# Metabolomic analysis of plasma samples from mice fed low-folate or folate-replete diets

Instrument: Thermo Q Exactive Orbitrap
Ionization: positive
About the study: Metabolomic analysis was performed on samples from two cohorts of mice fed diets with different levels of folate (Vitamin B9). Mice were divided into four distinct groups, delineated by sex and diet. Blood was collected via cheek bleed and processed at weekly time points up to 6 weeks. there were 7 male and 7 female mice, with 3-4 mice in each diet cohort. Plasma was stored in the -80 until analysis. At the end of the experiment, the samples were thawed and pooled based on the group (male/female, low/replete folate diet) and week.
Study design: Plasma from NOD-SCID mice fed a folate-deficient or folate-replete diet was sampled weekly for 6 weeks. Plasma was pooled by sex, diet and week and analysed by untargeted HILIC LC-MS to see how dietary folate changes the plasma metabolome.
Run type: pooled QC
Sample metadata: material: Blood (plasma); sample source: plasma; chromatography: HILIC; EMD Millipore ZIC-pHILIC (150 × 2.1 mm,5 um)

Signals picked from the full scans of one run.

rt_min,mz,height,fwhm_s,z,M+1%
6.38,151.056,1.2e5,18,-,-
6.38,84.081,1.2e5,44,-,-
6.38,252.048,1.1e5,12,-,-
6.38,475.133,1.1e5,12,-,-
6.38,283.074,1.0e5,20,-,-
6.39,140.044,3.2e5,15,-,-
6.39,160.076,2.8e5,17,-,-
6.39,194.022,2.3e5,18,-,-
6.39,151.058,2.3e5,12,-,-
6.39,107.065,2.3e5,12,-,-
6.39,134.031,1.9e5,17,-,-
6.39,212.115,1.5e5,9,-,-
6.39,460.149,1.5e5,21,-,-
6.39,265.035,1.4e5,23,-,-
6.39,422.184,1.3e5,40,-,-
6.39,416.028,1.2e5,40,-,-
6.39,280.121,9.0e4,8,-,-
6.39,173.081,8.6e4,24,-,-
6.39,177.055,6.6e4,11,-,-
6.41,267.134,4.5e5,17,-,-
6.41,130.065,4.4e5,20,-,-
6.41,212.081,3.4e5,37,-,-
6.41,142.065,2.6e5,17,-,-
6.41,213.123,2.3e5,186,-,-
6.41,105.056,2.0e5,17,-,-
6.41,87.026,1.5e5,14,-,-
6.41,153.058,1.3e5,11,-,-
6.41,251.000,1.2e5,89,-,-
6.41,265.154,1.1e5,9,-,-
6.41,116.115,9.6e4,23,-,-
6.41,111.059,9.1e4,8,-,-
6.41,150.077,6.8e4,17,-,-
6.43,115.054,2.3e5,20,-,-
6.43,146.081,2.1e5,24,-,-
6.43,431.168,9.6e4,7,-,-
6.45,416.184,4.5e5,18,-,-
6.45,212.178,3.9e5,19,-,-
6.45,117.057,2.8e5,8,-,-
6.45,188.140,2.4e5,14,-,-
6.45,189.067,2.3e5,20,-,-
6.45,821.268,1.6e5,20,-,-
6.45,155.075,1.3e5,18,-,-
6.45,205.176,1.2e5,7,-,-
6.45,252.997,6.2e4,21,-,-
6.47,271.201,2.4e5,19,-,-
6.47,145.084,2.3e5,19,-,-
6.47,811.602,1.8e5,32,-,-
6.47,789.615,1.3e5,20,-,-
6.47,813.618,1.2e5,42,-,-
6.47,587.307,1.2e5,25,-,-
6.47,98.071,1.0e5,19,-,-
6.49,188.082,1.8e5,17,-,-
6.49,190.098,1.2e5,76,-,-
6.49,366.210,1.2e5,26,-,-
6.49,171.063,1.0e5,14,-,-
6.49,144.044,8.9e4,19,-,-
6.49,280.139,8.8e4,7,-,-
6.49,262.129,7.0e4,8,-,-
6.51,155.045,4.6e5,24,-,-
6.51,820.265,3.0e5,18,-,-
6.51,140.118,1.7e5,170,-,-
6.51,207.104,1.5e5,8,-,-
6.51,198.113,1.4e5,34,-,-
6.51,211.980,1.2e5,19,-,-
6.51,176.128,9.7e4,18,-,-
6.51,251.047,8.5e4,14,-,-
6.51,151.087,7.3e4,44,-,-
6.51,192.131,6.9e4,18,-,-
6.51,214.143,6.9e4,17,-,-
6.51,101.096,6.1e4,6,-,-
6.51,137.071,5.8e4,6,-,-
6.53,237.911,1.9e5,125,-,-
6.53,203.139,9.6e4,10,-,-
6.53,181.097,8.0e4,21,-,-
6.53,188.092,6.9e4,8,-,-
6.55,282.119,5.4e5,16,-,-
6.55,135.107,1.8e5,11,-,-
6.55,353.207,1.1e5,58,-,-
6.55,218.175,1.0e5,11,-,-
6.55,98.060,7.4e4,13,-,-
6.57,423.183,3.7e5,50,-,-
6.57,194.129,1.7e5,16,-,-
6.57,497.134,1.7e5,25,-,-
6.57,136.062,1.2e5,91,-,-
6.57,225.123,1.2e5,15,-,-
6.57,165.102,8.5e4,12,-,-
6.57,139.075,8.5e4,11,-,-
6.57,312.111,8.0e4,15,-,-
6.57,98.984,7.9e4,29,-,-
6.57,271.166,7.8e4,7,-,-
6.59,231.170,4.9e5,20,1,13
6.59,154.044,1.5e5,112,-,-
6.59,369.351,8.4e4,27,-,-
6.59,220.133,7.9e4,25,-,-
6.61,114.066,9.8e4,37,-,-
6.61,244.119,7.1e4,7,-,-
6.61,124.039,6.8e4,13,-,-
6.61,421.173,5.9e4,10,-,-
6.63,211.069,3.6e5,14,-,-
6.63,184.108,7.5e4,25,-,-
6.63,174.113,7.2e4,11,-,-
6.63,146.983,5.9e4,7,-,-
6.65,189.087,6.2e5,16,-,-
6.65,144.066,2.2e5,21,-,-
6.65,126.055,1.5e5,23,-,-
6.65,222.097,8.3e4,11,-,-
6.65,200.128,7.3e4,13,-,-
6.65,131.053,6.7e4,8,-,-
6.65,280.162,5.4e4,10,-,-
6.67,204.087,2.0e5,20,-,-
6.67,240.142,1.4e5,57,-,-
6.67,199.064,1.2e5,17,-,-
6.67,173.042,1.0e5,8,-,-
6.67,336.193,9.8e4,26,-,-
6.67,100.039,7.9e4,19,-,-
6.67,213.160,7.9e4,33,-,-
6.67,139.112,6.2e4,7,-,-
6.69,196.072,3.8e5,14,-,-
6.69,455.180,3.7e5,16,1,27
6.69,266.075,3.5e5,13,-,-
6.69,487.178,1.9e5,11,-,-
6.69,171.077,1.3e5,20,-,-
6.69,156.102,1.1e5,36,-,-
6.69,762.590,1.0e5,17,-,-
6.69,835.601,9.2e4,12,-,-
6.69,807.570,8.8e4,20,-,-
6.69,251.047,7.4e4,14,-,-
6.69,182.067,6.6e4,13,-,-
6.69,186.113,6.1e4,15,-,-
6.71,172.061,2.3e5,16,-,-
6.71,130.061,1.7e5,13,-,-
6.71,186.076,1.4e5,27,-,-
6.71,268.104,1.0e5,16,-,-
6.71,140.107,9.6e4,17,-,-
6.71,250.988,9.6e4,31,-,-
6.71,170.081,7.5e4,18,-,-
6.71,318.191,6.4e4,10,-,-
6.71,177.055,6.1e4,12,-,-
6.71,237.087,5.7e4,19,-,-
6.73,229.155,2.2e5,15,-,-
6.73,927.128,1.7e5,20,-,-
6.73,234.072,1.3e5,10,-,-
6.73,424.185,6.9e4,10,-,-
6.73,194.081,5.8e4,5,-,-
6.73,474.893,5.4e4,8,-,-
6.75,172.116,4.0e5,172,-,-
6.75,176.092,1.2e5,32,-,-
6.75,140.082,1.0e5,61,-,-
6.75,393.290,8.0e4,15,-,-
6.77,150.113,3.3e5,17,-,-
6.77,140.047,2.6e5,6,-,-
6.77,519.116,2.1e5,17,-,-
6.77,228.134,1.2e5,27,-,-
6.77,789.617,1.2e5,15,-,-
6.77,152.082,9.5e4,15,-,-
6.77,153.091,8.4e4,27,-,-
6.77,111.117,8.2e4,12,-,-
6.77,212.897,7.9e4,8,-,-
6.77,148.060,7.0e4,11,-,-
6.77,185.092,5.9e4,19,-,-
6.79,204.134,3.7e5,18,-,-
6.79,119.016,3.6e5,14,-,-
6.79,244.079,2.5e5,32,-,-
6.79,125.107,2.1e5,94,-,-
6.79,834.717,1.5e5,20,-,-
6.79,834.600,1.1e5,14,-,-
6.79,265.035,1.1e5,13,-,-
6.79,315.166,1.1e5,14,-,-
6.79,201.123,8.9e4,20,-,-
6.79,322.910,8.6e4,35,-,-
6.79,210.113,8.5e4,26,-,-
6.81,139.044,4.1e5,7,-,-
6.81,212.176,3.5e5,7,-,-
6.81,286.076,2.6e5,13,-,-
6.81,139.093,2.5e5,6,-,-
6.81,241.998,2.0e5,13,-,-
6.81,129.066,1.8e5,58,-,-
6.81,113.107,1.7e5,18,-,-
6.81,808.581,1.2e5,37,-,-
6.81,283.138,1.0e5,11,-,-
6.81,275.103,8.8e4,18,-,-
6.81,161.092,8.7e4,17,-,-
6.81,256.129,7.9e4,8,-,-
6.81,354.157,7.5e4,11,-,-
6.81,380.173,7.5e4,18,-,-
6.83,193.095,3.6e5,50,-,-
6.83,257.149,3.4e5,91,-,-
6.83,198.088,3.3e5,14,-,-
6.83,119.126,2.5e5,15,-,-
6.83,212.115,1.3e5,25,-,-
6.83,128.082,1.2e5,27,-,-
6.83,212.073,1.1e5,30,-,-
6.83,813.682,1.1e5,25,-,-
6.83,406.203,9.3e4,23,-,-
6.83,243.996,7.9e4,11,-,-
6.83,413.266,7.6e4,10,-,-
6.85,140.048,4.5e5,10,-,-
6.85,291.031,4.1e5,14,-,-
6.85,114.055,3.4e5,15,-,-
6.85,783.570,1.5e5,68,-,-
6.85,227.064,1.4e5,12,-,-
6.85,180.077,9.9e4,18,-,-
6.85,182.085,9.0e4,18,-,-
6.85,657.202,8.6e4,12,-,-
6.85,439.210,7.9e4,12,-,-
6.85,390.990,7.6e4,6,-,-
6.85,252.997,6.8e4,20,-,-
6.87,261.121,2.1e5,27,-,-
6.87,93.045,1.4e5,12,-,-
6.87,173.117,1.4e5,105,-,-
6.87,168.077,1.1e5,39,-,-
6.87,319.136,9.8e4,11,-,-
6.87,290.035,9.8e4,15,-,-
6.87,188.092,8.0e4,32,-,-
6.87,515.987,7.8e4,9,-,-
6.87,205.118,6.7e4,10,-,-
6.89,139.045,4.6e5,12,-,-
6.89,405.199,3.6e5,30,-,-
6.89,188.128,1.9e5,17,-,-
6.89,100.112,1.3e5,31,-,-
6.89,371.315,8.2e4,26,-,-
6.89,197.129,8.0e4,24,-,-
6.89,224.113,6.8e4,11,-,-
6.91,212.013,3.9e5,38,-,-
6.91,121.966,3.2e5,151,-,-
6.91,240.096,2.5e5,13,-,-
6.91,159.077,2.1e5,13,-,-
6.91,280.139,1.6e5,17,-,-
6.91,161.096,1.2e5,24,-,-
6.91,217.068,1.2e5,14,-,-
6.91,170.118,1.1e5,62,-,-
6.91,478.146,1.0e5,11,-,-
6.91,136.076,9.4e4,56,-,-
6.91,331.002,9.0e4,32,-,-
6.91,155.082,8.6e4,12,-,-
6.91,147.076,8.2e4,10,-,-
6.91,116.017,6.1e4,13,-,-
6.93,618.181,2.2e5,41,-,-
6.93,835.117,1.8e5,19,-,-
6.93,135.106,1.7e5,21,-,-
6.93,218.114,1.5e5,14,-,-
6.93,391.960,1.4e5,41,-,-
6.93,236.081,8.6e4,15,-,-
6.93,135.144,7.3e4,8,-,-
6.95,201.087,2.8e5,17,-,-
6.95,186.160,2.2e5,92,-,-
6.95,729.367,1.2e5,27,-,-
6.95,198.124,9.4e4,18,-,-
6.95,121.028,8.8e4,38,-,-
6.95,98.984,8.1e4,10,-,-
6.97,105.954,1.7e5,60,-,-
6.97,188.103,1.4e5,17,-,-
6.97,195.123,1.2e5,64,-,-
6.97,164.067,6.3e4,12,-,-
6.99,74.024,1.7e5,17,-,-
6.99,283.032,1.3e5,16,-,-
6.99,182.102,9.7e4,8,-,-
6.99,179.064,8.1e4,13,-,-
6.99,873.423,7.7e4,7,-,-
6.99,166.975,7.7e4,12,-,-
7.01,217.155,3.3e5,16,-,-
7.01,927.015,2.5e5,10,-,-
7.01,396.916,1.7e5,49,-,-
7.01,304.899,1.2e5,38,-,-
7.01,203.053,1.0e5,13,-,-
7.01,209.056,9.1e4,13,-,-
7.01,813.682,8.1e4,18,-,-
7.01,182.081,7.6e4,18,-,-
7.01,228.232,7.5e4,37,-,-
7.01,216.123,6.1e4,6,-,-
7.01,146.983,5.4e4,7,-,-
7.03,135.107,1.7e5,26,-,-
7.03,144.928,1.2e5,41,-,-
7.03,277.199,1.1e5,67,-,-
7.03,183.102,1.0e5,50,-,-
7.03,120.066,1.0e5,33,-,-
7.03,245.077,9.9e4,14,-,-
7.03,251.047,9.0e4,20,-,-
7.03,138.066,7.8e4,33,-,-
7.03,139.018,6.8e4,17,-,-
7.03,336.193,6.7e4,16,-,-
7.03,225.123,6.2e4,10,-,-
7.05,160.097,3.1e5,17,-,-
7.05,184.108,9.3e4,16,-,-
7.05,102.091,8.7e4,45,-,-
7.05,284.134,8.2e4,10,-,-
7.05,192.138,5.5e4,10,-,-
7.07,194.118,4.6e5,221,-,-
7.07,84.081,3.0e5,18,-,-
7.07,135.096,1.4e5,17,-,-
7.07,226.180,1.4e5,72,-,-
7.07,870.704,1.4e5,7,-,-
7.07,237.196,1.1e5,44,-,-
7.07,193.159,9.8e4,31,-,-
7.07,232.118,6.7e4,23,-,-
7.07,156.102,6.5e4,8,-,-
7.09,129.102,4.1e5,14,-,-
7.09,116.115,1.2e5,26,-,-
7.09,147.984,1.1e5,67,-,-
7.09,180.102,1.1e5,68,-,-
7.09,209.069,1.0e5,54,-,-
7.09,165.088,1.0e5,47,-,-
7.09,151.112,9.5e4,32,-,-
7.09,100.039,9.1e4,17,-,-
7.09,341.174,8.5e4,12,-,-
7.09,97.076,6.2e4,31,-,-
7.11,212.016,3.2e5,10,-,-
7.11,892.860,3.0e5,16,-,-
7.11,273.048,1.4e5,12,-,-
7.11,872.992,1.3e5,10,-,-
7.11,324.846,7.6e4,6,-,-
7.13,257.074,3.3e5,16,-,-
7.13,118.082,2.3e5,6,-,-
7.13,118.053,1.6e5,10,-,-
7.13,366.210,9.2e4,27,-,-
7.13,439.210,9.0e4,16,-,-
7.13,271.166,7.8e4,27,-,-
7.13,154.123,7.2e4,21,-,-
7.13,73.078,6.8e4,10,-,-
7.15,262.091,2.5e5,17,-,-
7.15,118.090,2.5e5,13,-,-
7.15,283.126,1.5e5,12,-,-
7.15,785.586,9.6e4,25,-,-
7.15,139.087,9.6e4,17,-,-
7.15,657.202,8.3e4,17,-,-
7.17,178.107,5.9e5,14,-,-
7.17,212.109,3.9e5,61,-,-
7.17,734.257,2.9e5,12,1,38
7.17,873.728,2.3e5,12,-,-
7.17,212.033,1.4e5,48,-,-
7.17,296.132,1.1e5,11,-,-
7.17,331.002,9.4e4,12,-,-
7.17,966.689,8.4e4,16,-,-
7.17,123.117,7.4e4,16,-,-
7.17,239.149,7.2e4,19,-,-
7.19,500.296,3.8e5,16,1,30
7.19,159.113,2.5e5,17,-,-
7.19,422.184,1.6e5,10,-,-
7.19,270.148,1.3e5,14,-,-
7.19,524.216,1.3e5,23,-,-
7.19,870.989,8.8e4,11,-,-
7.19,410.184,8.3e4,12,-,-
7.19,185.092,8.1e4,29,-,-
7.19,167.034,8.0e4,5,-,-
7.21,927.573,5.2e5,24,-,-
7.21,212.177,4.4e5,33,-,-
7.21,758.832,2.0e5,12,-,-
7.21,373.137,1.9e5,16,-,-
7.21,96.081,1.8e5,14,-,-
7.21,356.218,1.7e5,14,-,-
7.21,301.150,1.6e5,17,-,-
7.21,109.076,1.5e5,17,-,-
7.21,400.887,1.2e5,69,-,-
7.21,301.111,9.6e4,12,-,-
7.21,213.160,8.9e4,29,-,-
7.21,168.077,8.4e4,8,-,-
7.21,208.155,8.2e4,6,-,-
7.21,438.179,8.1e4,13,-,-
7.21,314.139,7.3e4,7,-,-
7.21,145.061,6.9e4,20,-,-
7.21,739.267,6.2e4,11,-,-
7.23,162.050,5.3e5,14,-,-
7.23,733.255,5.1e5,16,-,-
7.23,835.216,2.4e5,18,-,-
7.23,171.090,1.7e5,16,-,-
7.23,262.148,1.7e5,20,-,-
7.23,614.180,1.6e5,48,-,-
7.23,212.060,1.3e5,67,-,-
7.23,144.102,1.2e5,27,-,-
7.23,176.128,1.1e5,17,-,-
7.23,196.064,1.1e5,14,-,-
7.23,421.200,1.1e5,82,-,-
7.23,142.098,1.0e5,56,-,-
7.23,297.159,9.9e4,11,-,-
7.23,184.073,9.9e4,54,-,-
7.23,244.118,9.3e4,46,-,-
7.23,91.075,8.7e4,29,-,-
7.23,232.014,6.8e4,8,-,-
7.25,927.016,6.1e5,8,3,130
7.25,212.081,3.6e5,32,-,-
7.25,118.081,2.1e5,8,-,-
7.25,173.137,1.3e5,30,-,-
7.25,81.045,1.3e5,43,-,-
7.25,128.082,1.2e5,16,-,-
7.25,169.134,7.7e4,55,-,-
7.25,98.071,7.5e4,26,-,-
7.27,834.314,2.6e5,16,-,-
7.27,123.097,2.5e5,12,-,-
7.27,876.995,1.5e5,18,-,-
7.27,118.052,1.4e5,16,-,-
7.27,212.127,1.2e5,42,-,-
7.27,146.081,9.8e4,19,-,-
7.27,208.108,9.4e4,55,-,-
7.27,246.134,9.2e4,48,-,-
7.27,167.107,8.0e4,44,-,-
7.27,210.113,7.4e4,23,-,-
7.27,71.085,6.3e4,12,-,-
7.29,835.017,5.4e5,12,-,-
7.29,227.139,4.5e5,16,-,-
7.29,834.416,3.4e5,14,-,-
